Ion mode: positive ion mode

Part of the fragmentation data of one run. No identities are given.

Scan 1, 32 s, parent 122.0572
86.0593 21
104.0696 81
122.0591 100

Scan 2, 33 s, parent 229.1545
84.0447 6
85.0450 9
86.0988 8
100.0560 5
100.0745 38
112.0876 7
127.0875 8
140.0682 5
142.0853 24
184.0482 7
210.0770 9
210.1001 16
211.1088 6
229.1559 100

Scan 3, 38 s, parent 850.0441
144.0204 7
149.9487 11
223.9373 6
227.9276 8
245.9366 23
248.9158 8
256.9058 7
431.9457 7
462.1259 7
675.9788 15
808.0018 100
808.9978 21
810.0044 9
846.0187 7

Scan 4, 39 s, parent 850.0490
215.9679 4
234.9705 4
245.9372 19
247.9310 4
287.9525 4
299.9283 4
655.9808 4
675.9796 12
676.9781 4
693.9977 5
807.9218 7
808.0003 100
808.9998 17
850.0609 9

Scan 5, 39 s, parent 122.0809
104.0689 37
122.0803 100

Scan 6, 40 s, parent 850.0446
164.9618 9
212.9139 8
237.9418 6
243.9413 8
245.9357 13
246.9192 7
563.9661 11
583.9842 12
675.9834 11
693.9702 8
717.6218 6
808.0012 100
809.0134 26
847.2834 6

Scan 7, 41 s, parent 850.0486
225.9305 10
227.9345 7
243.9386 16
245.9268 12
246.9203 15
248.9158 9
266.9263 8
523.9510 12
563.9708 7
655.9672 7
675.9849 24
808.0001 100
808.9969 25
810.0032 8

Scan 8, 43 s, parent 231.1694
86.0973 100
87.0984 9
100.0716 4
108.0431 6
114.0938 8
119.0789 9
132.0982 20
171.1041 6
185.1633 13
198.0698 12
205.0174 4
231.1680 51

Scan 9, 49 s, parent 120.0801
78.9313 5
103.0530 23
120.0817 100

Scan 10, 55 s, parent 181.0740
109.0539 3
121.0644 7
124.0513 12
141.9628 5
142.0613 3
146.9893 3
150.0514 2
157.9754 1
159.9742 3
181.0717 100

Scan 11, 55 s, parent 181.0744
81.0300 6
109.0603 6
123.0811 14
124.0495 13
125.0967 7
131.9737 3
136.0776 7
139.0679 4
150.0546 12
150.0753 7
152.0685 7
157.9768 9
177.9714 4
181.0718 100

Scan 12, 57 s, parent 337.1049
85.0326 11
86.0950 9
90.0622 8
159.0755 7
160.0748 6
171.0759 9
177.0821 7
189.1448 6
198.0562 7
259.1635 8
319.1155 6
321.1213 8
335.1403 8
337.1065 100

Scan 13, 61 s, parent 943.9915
90.9774 6
119.9989 6
304.9335 5
307.1644 5
309.1272 6
315.1392 6
404.1122 6
421.1271 5
541.1479 6
546.0351 9
681.2111 4
709.8969 6
807.2309 5
943.9954 100

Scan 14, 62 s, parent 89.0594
87.0041 11
89.0593 100

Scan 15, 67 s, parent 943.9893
157.9791 9
229.1419 8
252.1012 9
323.1466 8
331.1818 10
346.1100 8
426.2127 10
454.1206 10
469.1594 7
679.9858 13
762.2185 14
849.5538 9
927.2599 8
943.9870 100

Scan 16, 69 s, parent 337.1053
97.0972 5
141.0806 5
158.0818 4
166.0771 4
200.0755 6
204.0813 5
244.0695 5
293.1455 4
297.9783 4
300.1433 4
303.1299 5
309.2013 6
335.1324 11
337.1060 100

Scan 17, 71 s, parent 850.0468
173.9921 7
175.9880 6
227.9242 7
245.9357 7
299.9247 10
339.9337 6
431.9468 9
563.9731 15
583.9551 6
655.9781 9
675.9882 25
807.9993 100
809.0035 20
850.0537 9

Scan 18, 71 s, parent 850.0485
245.9375 13
246.9171 4
247.9346 4
289.9400 4
299.9377 5
310.0966 4
402.9089 4
563.9628 6
675.9736 5
693.9988 4
808.0029 100
809.0097 24
810.0132 8
850.0377 8

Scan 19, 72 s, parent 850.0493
175.9898 8
228.9062 4
232.9223 7
244.9248 5
245.9379 17
246.9241 12
339.9369 6
340.9262 5
359.9514 5
655.9763 6
675.9823 10
808.0037 100
809.0026 12
810.0012 5

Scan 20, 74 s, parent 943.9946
207.0887 7
259.0990 4
292.0621 6
302.1298 6
321.0844 4
361.1459 9
364.0749 13
405.1456 4
423.1968 6
428.7401 7
497.9697 5
662.0128 6
925.2028 4
943.9869 100

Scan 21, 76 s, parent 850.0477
175.9877 7
185.9447 8
226.9108 6
235.9718 5
245.9358 8
246.9176 10
247.9408 9
317.9406 7
451.9484 7
471.9582 5
675.9797 26
808.0035 100
809.0037 22
850.0449 10

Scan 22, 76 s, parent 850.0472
145.9960 7
164.9562 7
185.9489 6
215.9713 8
225.9246 9
233.9147 6
245.9345 7
245.9532 7
299.9204 7
583.9683 6
675.9796 17
808.0025 100
809.0023 22
809.0701 6

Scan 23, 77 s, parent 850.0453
162.9700 4
175.9889 8
230.9231 6
243.9416 12
245.9360 13
451.9558 6
543.9630 11
552.0174 5
583.9663 5
655.9700 5
675.9777 10
808.0005 100
808.9949 18
850.0381 5

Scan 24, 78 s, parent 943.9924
273.1433 4
281.1370 6
330.1570 4
384.1094 5
446.9794 5
484.9736 5
581.8421 5
596.8832 4
612.6690 5
615.1510 6
667.1435 5
719.8917 13
813.6526 7
943.9983 100

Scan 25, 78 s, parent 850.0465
182.9691 5
227.9230 5
243.9428 5
245.9371 16
246.9092 6
248.9195 7
319.9346 5
563.9656 13
675.9741 9
695.9803 11
807.9998 100
809.0023 10
810.0115 5
850.0474 10

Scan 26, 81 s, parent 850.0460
182.9626 7
212.9129 7
228.9067 7
243.9386 8
245.9354 9
246.9149 13
254.9651 6
269.9353 7
431.9389 6
563.9670 15
675.9649 19
808.0003 100
808.1096 7
809.0020 17

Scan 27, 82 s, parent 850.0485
185.9422 6
245.9370 11
246.9253 9
248.9159 15
250.9179 6
317.9391 8
471.9669 9
523.9564 5
563.9675 7
655.9747 10
675.9834 14
807.9988 100
808.0735 5
809.0080 19

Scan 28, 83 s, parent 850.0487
227.9264 6
228.9051 6
232.9202 5
243.9425 5
245.9334 10
246.9233 5
359.9428 6
563.9754 11
655.9755 8
675.9728 11
693.9879 6
808.0000 100
809.0074 14
850.0392 10

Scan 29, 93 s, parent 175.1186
92.8999 6
112.0861 9
116.0691 12
149.0253 14
150.9393 9
155.9788 9
157.1048 11
158.0935 15
175.1162 100

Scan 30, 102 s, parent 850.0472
146.9557 6
171.9777 9
175.9872 9
245.9382 19
247.9313 12
248.9145 6
299.9277 14
411.9452 5
543.9360 7
675.9824 20
807.9445 11
808.0027 100
809.0088 14
850.0508 9

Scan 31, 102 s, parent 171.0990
113.0613 9
140.0147 9
171.0985 100

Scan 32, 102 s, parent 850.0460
155.0045 5
228.9068 4
247.9258 4
248.9162 6
254.9765 7
452.9415 3
543.9507 4
563.9716 8
655.9704 4
675.9785 12
693.9936 4
808.0020 100
808.9999 10
850.0573 10

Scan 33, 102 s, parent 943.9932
232.0997 7
274.8707 8
287.0753 11
322.8127 8
353.0459 8
426.0385 7
445.0812 6
447.8375 12
468.8827 6
474.9612 7
517.0833 6
533.1954 6
695.1369 11
943.9866 100

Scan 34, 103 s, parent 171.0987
108.0460 10
108.0902 10
140.0664 5
153.0764 10
171.0977 100

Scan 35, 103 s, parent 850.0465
173.9933 6
210.9185 6
243.9448 5
245.9375 7
247.9333 8
339.9377 4
457.9843 4
563.9600 7
675.9807 16
678.9572 4
807.8766 4
808.0032 100
809.0040 15
850.0406 8

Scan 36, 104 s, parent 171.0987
91.0546 8
119.0190 12
134.0594 5
151.0455 9
155.0768 9
171.0996 100

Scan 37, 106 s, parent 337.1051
127.0851 3
157.0568 7
283.0157 3
301.0603 8
314.1396 4
317.1786 7
318.1344 6
319.0915 8
334.4120 7
335.1862 8
335.2430 10
337.1052 100

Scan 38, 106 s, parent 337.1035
126.8407 3
165.0554 4
206.1192 4
222.0704 3
239.1625 4
245.0915 3
247.2069 5
253.9128 4
272.1609 12
279.1922 3
337.1072 100

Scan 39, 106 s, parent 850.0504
212.9179 4
238.9538 6
245.9363 11
246.9196 14
247.9299 7
359.9693 6
389.9523 5
424.7976 4
558.9128 4
675.9798 11
808.0060 100
808.9937 18
810.0097 4
850.0453 8

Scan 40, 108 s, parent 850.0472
154.9991 7
210.9215 6
227.9261 12
233.9757 7
245.9354 11
248.9119 6
431.9482 6
543.9620 8
675.6215 6
675.9899 14
677.0106 6
808.0038 100
809.0054 24
850.0502 14

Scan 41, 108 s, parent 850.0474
212.9134 5
232.9254 4
243.9476 4
245.9348 10
246.9224 7
247.9363 4
348.9727 4
359.9473 6
563.9542 8
675.9713 5
807.9989 100
809.0056 18
810.0081 4
850.0506 13

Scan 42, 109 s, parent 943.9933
381.2679 6
399.0050 8
405.9602 9
449.0972 7
510.9239 7
515.1318 10
536.1566 8
553.0935 9
636.8685 8
674.8521 11
685.0153 6
693.9643 11
700.0935 8
943.9896 100

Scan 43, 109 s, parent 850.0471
185.9471 9
232.9206 6
245.9348 22
246.9197 7
247.9300 8
248.9161 8
299.9240 6
563.9682 6
627.9699 7
675.9778 14
808.0009 100
808.1208 6
809.0096 19
850.0397 8

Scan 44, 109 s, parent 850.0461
200.9657 6
212.9115 7
227.9234 10
245.9385 18
247.9344 10
299.9268 14
317.9400 7
461.9971 7
563.9965 15
655.9790 16
675.9854 37
808.0040 100
808.9999 23
850.0496 8

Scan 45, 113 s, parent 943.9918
268.9995 6
330.0960 6
440.0598 11
480.2379 6
484.1315 7
487.1219 6
507.7331 5
529.9556 5
633.0894 4
720.9647 5
772.9844 6
808.9852 4
901.9080 5
943.9909 100

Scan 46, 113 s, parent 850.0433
175.9892 10
227.9258 12
232.9223 7
236.9596 7
245.9351 16
246.9241 17
563.9727 8
675.9842 9
693.9793 8
808.0003 100
808.0874 7
808.9965 18
809.0328 12
850.0445 8

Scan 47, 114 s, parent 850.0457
212.9162 6
234.9636 3
243.9459 4
245.9396 7
246.9210 5
432.9385 3
541.9969 4
543.9530 6
675.9830 12
693.9852 4
808.0044 100
809.0111 22
809.9940 5
850.0506 6

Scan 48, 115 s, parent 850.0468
212.9162 6
245.9349 8
246.9276 7
247.9341 5
254.9687 5
266.9493 4
337.9462 5
523.9597 5
543.9650 5
655.9489 4
675.9935 15
693.9960 6
808.0015 100
809.0097 13

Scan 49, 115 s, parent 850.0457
164.9544 6
185.9515 10
227.9246 8
232.9223 7
245.9355 16
246.9148 9
319.9312 12
543.9588 10
563.9601 10
675.9692 9
676.0006 8
807.9984 100
809.0009 17
850.0513 13

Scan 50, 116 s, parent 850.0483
245.9398 14
248.9191 4
319.9309 7
320.9188 4
358.1414 3
543.9694 5
583.9783 5
675.9756 8
696.9904 5
807.9005 5
807.9988 100
809.0018 16
810.0054 12
850.0460 20

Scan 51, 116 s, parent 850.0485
227.9248 2
243.9423 3
245.9476 5
246.9257 6
299.9280 4
321.9300 2
357.9527 3
359.9536 4
655.9732 3
675.9622 6
808.0035 100
808.1002 3
808.9957 12
850.0406 14

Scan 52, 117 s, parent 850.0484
212.9154 12
232.9220 7
245.9307 11
246.9252 9
247.9388 8
248.9173 12
319.9281 6
320.9204 8
655.9706 6
675.9808 9
693.9830 7
694.9921 6
808.0029 100
808.9974 12

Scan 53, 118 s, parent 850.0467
166.0326 6
245.9328 20
246.9245 10
247.9302 9
324.9363 6
451.9632 8
487.2059 6
583.9733 6
655.9766 6
675.9799 14
807.9319 9
807.9977 100
809.0016 20
850.0482 14

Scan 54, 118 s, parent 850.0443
218.9349 5
226.0885 6
243.9426 8
245.9400 9
246.9220 13
348.9643 5
358.0615 6
451.9464 7
523.9636 6
563.9691 22
675.9844 14
693.9931 6
808.0007 100
808.9997 24

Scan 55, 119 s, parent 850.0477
147.0402 5
245.9368 13
246.9197 14
299.9324 5
317.9329 5
319.9590 5
338.9439 4
339.9603 4
385.9456 4
675.9786 11
693.9941 5
808.0041 100
809.0099 22
850.0509 7

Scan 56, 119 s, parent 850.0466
182.9717 5
185.9541 4
227.9231 6
232.9184 7
243.9387 7
245.9415 8
246.9111 4
247.9330 8
471.9582 5
655.9632 5
675.9848 17
693.9844 8
808.0023 100
809.0045 13

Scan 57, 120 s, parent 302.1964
102.0905 8
123.1188 14
142.9399 3
144.1007 4
179.0715 3
186.0835 4
188.0882 3
197.0092 4
199.0437 5
213.0481 4
235.0581 3
282.1174 4
283.1750 4
302.1939 100

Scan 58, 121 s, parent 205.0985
105.9338 8
115.0572 17
116.0525 9
117.0553 5
117.0826 13
118.0662 11
142.0885 11
143.0671 8
146.0562 14
147.0688 14
154.0402 15
182.9876 9
188.0715 100
189.0668 7

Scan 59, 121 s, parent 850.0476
182.9751 6
210.9144 7
212.9142 8
229.9223 8
240.9687 6
245.9392 13
246.9269 9
247.9320 8
431.9428 8
675.9863 17
693.9962 8
808.0046 100
809.0135 25
850.0526 10

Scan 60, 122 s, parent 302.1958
90.0521 5
102.0914 45
123.1201 14
124.1193 4
144.0789 4
184.1740 5
198.0956 5
206.1004 7
229.2165 4
242.0877 4
247.1599 4
256.2173 5
283.1179 4
302.1978 100

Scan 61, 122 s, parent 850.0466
173.9933 6
183.9559 9
208.9390 6
243.9449 13
246.9221 11
359.9352 7
391.9295 6
458.1973 7
472.9438 9
675.9805 16
693.9958 12
808.0042 100
808.9964 23
850.0484 6

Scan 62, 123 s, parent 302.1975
82.0728 7
95.0856 9
102.0906 96
123.1149 38
124.1228 10
128.1043 11
172.0957 10
186.1357 12
193.0842 11
241.1451 9
282.1266 13
299.1187 9
302.2003 100

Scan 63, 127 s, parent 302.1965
81.0700 7
84.0823 4
102.0921 88
110.0959 3
121.1039 4
123.1174 23
134.0873 4
145.1267 4
157.1288 5
184.1677 5
246.1393 5
257.0879 3
263.1317 3
302.1961 100

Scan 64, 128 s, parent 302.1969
76.0469 4
81.0687 8
84.0812 6
95.0868 5
101.0220 3
102.0903 58
103.0934 12
123.1189 4
128.0982 6
159.1105 3
169.1570 3
241.1531 3
256.1133 4
302.1972 100

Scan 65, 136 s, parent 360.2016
102.0908 25
112.0878 3
123.1161 10
167.0838 3
168.0622 3
202.1136 4
203.0998 3
203.1367 4
213.1615 6
242.1495 3
246.1478 3
344.2041 3
346.1635 3
360.2016 100

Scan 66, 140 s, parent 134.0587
105.0693 25
106.0597 7
107.9006 13
134.0589 100

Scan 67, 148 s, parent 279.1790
86.0976 4
107.0472 9
114.1010 2
120.0807 14
173.1208 3
189.0536 3
219.1496 4
220.1292 7
245.1251 4
262.1554 16
263.0621 3
263.1511 3
277.1299 3
279.1812 100

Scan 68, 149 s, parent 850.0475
182.9683 9
215.0840 7
243.9383 9
245.9406 6
246.9164 7
523.9636 12
543.9700 7
563.9764 11
655.9703 9
675.9658 18
693.9822 9
808.0002 100
808.9970 14
850.0585 16

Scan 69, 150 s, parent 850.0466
183.9494 6
212.9133 10
236.9626 5
245.9375 11
299.9151 6
339.9382 8
543.9679 6
675.9802 14
807.9222 9
807.9994 100
808.9927 17
809.0474 6
810.0073 6
850.0501 11

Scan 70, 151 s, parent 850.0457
145.0123 7
233.0819 8
245.9363 13
246.9225 12
300.1701 6
324.9253 8
391.1523 7
411.9337 7
543.9625 6
675.9649 9
695.9828 7
807.8729 8
807.9999 100
809.0092 14

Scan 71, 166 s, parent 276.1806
90.9922 7
104.0716 56
116.0674 7
119.0792 8
156.0734 8
158.0784 7
158.1016 7
160.0826 10
182.0708 8
187.0435 10
224.0800 8
243.1281 8
269.1410 8
276.1802 100

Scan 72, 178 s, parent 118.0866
100.0680 5
118.0858 100

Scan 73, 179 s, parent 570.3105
121.0617 12
131.0887 16
161.1138 16
161.1348 56
163.0437 12
255.2089 30
256.2084 13
297.1626 13
394.3100 27
412.3224 26
430.3412 16
510.2901 42
511.3015 13
570.3153 100

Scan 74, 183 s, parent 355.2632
105.0689 9
107.0833 8
109.0654 7
133.0994 10
145.1030 8
155.0849 10
159.1129 8
169.1218 7
181.1212 7
183.1108 11
187.1466 8
213.1653 12
337.2670 7
355.2654 100

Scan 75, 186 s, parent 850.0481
175.9874 4
228.9063 6
245.9364 18
246.9204 13
319.9352 5
451.9647 5
543.9728 5
563.9656 6
655.9724 6
675.9786 9
807.9047 4
808.0010 100
809.0110 8
850.0452 5

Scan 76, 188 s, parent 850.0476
175.9885 3
243.9389 6
245.9350 16
246.9137 6
248.9247 6
451.9620 5
525.2786 4
526.2717 5
543.9574 8
581.3159 5
675.9827 5
808.0029 100
809.0001 12
850.0432 12

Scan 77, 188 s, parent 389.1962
77.0088 14
82.0118 11
100.0260 18
197.9969 19
341.1327 58
342.1379 14
343.1643 82
344.1608 24
345.1604 11
359.1385 31
360.1488 15
366.1792 100
367.1855 23
368.1728 16

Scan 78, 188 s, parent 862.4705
156.9640 28
161.9697 10
174.9761 49
176.9724 9
179.9809 42
197.9912 100
198.9929 14
199.9885 13
254.9316 14
272.9428 11
277.9471 11
343.1629 30
344.1653 8
345.1585 7

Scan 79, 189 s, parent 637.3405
82.0130 4
156.9633 3
161.9700 7
174.9733 5
179.9812 31
180.9808 5
181.9792 5
197.9911 100
198.9924 10
199.9892 15
343.1632 11
366.1797 15
368.1754 3
389.1931 8

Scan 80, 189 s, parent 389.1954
136.9215 6
172.9426 9
190.9539 12
323.1189 8
341.1309 100
342.1351 20
343.1295 8
343.1625 19
359.1406 42
360.1445 11
364.1508 7
366.1812 21
367.1814 6
377.1539 15

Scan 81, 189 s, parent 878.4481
136.9216 43
154.9316 54
172.9424 47
190.9527 83
208.9638 20
213.9698 17
323.1193 22
341.1317 100
342.1332 14
359.1419 82
360.1457 12
439.0973 24
509.3214 27
527.3293 13

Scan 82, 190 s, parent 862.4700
156.9653 27
161.9689 7
174.9748 60
175.9752 9
176.9712 12
179.9811 36
197.9916 100
198.9919 14
199.9914 14
254.9308 11
272.9430 15
277.9479 16
343.1626 22
344.1637 8

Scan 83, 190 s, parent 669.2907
113.9627 100
131.9732 60
172.9405 17
190.9516 26
211.9306 73
229.9414 63
241.1241 19
257.1232 15
259.1357 40
277.1435 35
341.1321 22
380.1180 51
398.1311 53
403.1320 18

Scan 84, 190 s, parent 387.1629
136.9215 5
154.9320 6
172.9437 6
190.9530 8
323.1202 11
341.1308 100
342.1334 15
343.1292 8
359.1414 48
360.1449 7
364.1478 10
366.1784 4
377.1512 11
382.1610 4

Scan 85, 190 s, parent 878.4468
136.9216 37
154.9315 45
172.9428 59
190.9531 68
208.9636 17
213.9702 13
323.1194 20
341.1312 100
342.1338 17
359.1421 63
377.1515 12
421.0870 13
439.0974 14
509.3192 18

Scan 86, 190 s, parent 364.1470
113.9633 22
131.9745 13
136.9232 20
154.9329 34
172.9431 40
190.9532 38
192.8810 13
210.8911 13
228.9028 18
264.9248 14
341.1313 100
342.1340 12
359.1406 44
361.1374 11

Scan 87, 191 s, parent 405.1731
98.9741 19
113.9626 100
131.9732 61
136.9211 24
154.9313 20
172.9437 32
190.9580 15
211.9314 55
229.9414 34
232.9673 18
259.1360 29
277.1445 24
341.1309 35
359.1426 42

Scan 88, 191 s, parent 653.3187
136.9209 53
154.9316 82
172.9428 66
190.9532 94
195.9562 35
208.9627 19
213.9692 76
231.9799 14
323.1181 18
341.1309 100
359.1410 76
360.1444 14
364.1486 23
509.3198 18

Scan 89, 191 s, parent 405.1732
113.9621 100
131.9731 87
136.9230 31
154.9323 20
172.9432 23
190.9539 50
211.9326 61
229.9452 32
232.9680 40
250.9724 18
259.1373 28
277.1484 39
300.1625 29
341.1302 63

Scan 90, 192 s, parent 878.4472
136.9220 18
154.9317 18
172.9410 24
190.9531 62
208.9621 19
213.9689 25
288.9206 16
323.1208 19
341.1307 100
359.1416 72
421.0862 31
439.0975 29
509.3167 31
527.3302 31

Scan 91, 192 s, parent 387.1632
119.0484 14
136.9202 48
145.9999 16
154.9311 48
156.9337 14
159.0954 18
172.9435 53
190.9535 51
323.1136 27
341.1295 100
342.1331 27
343.1276 17
359.1359 44
377.1519 25
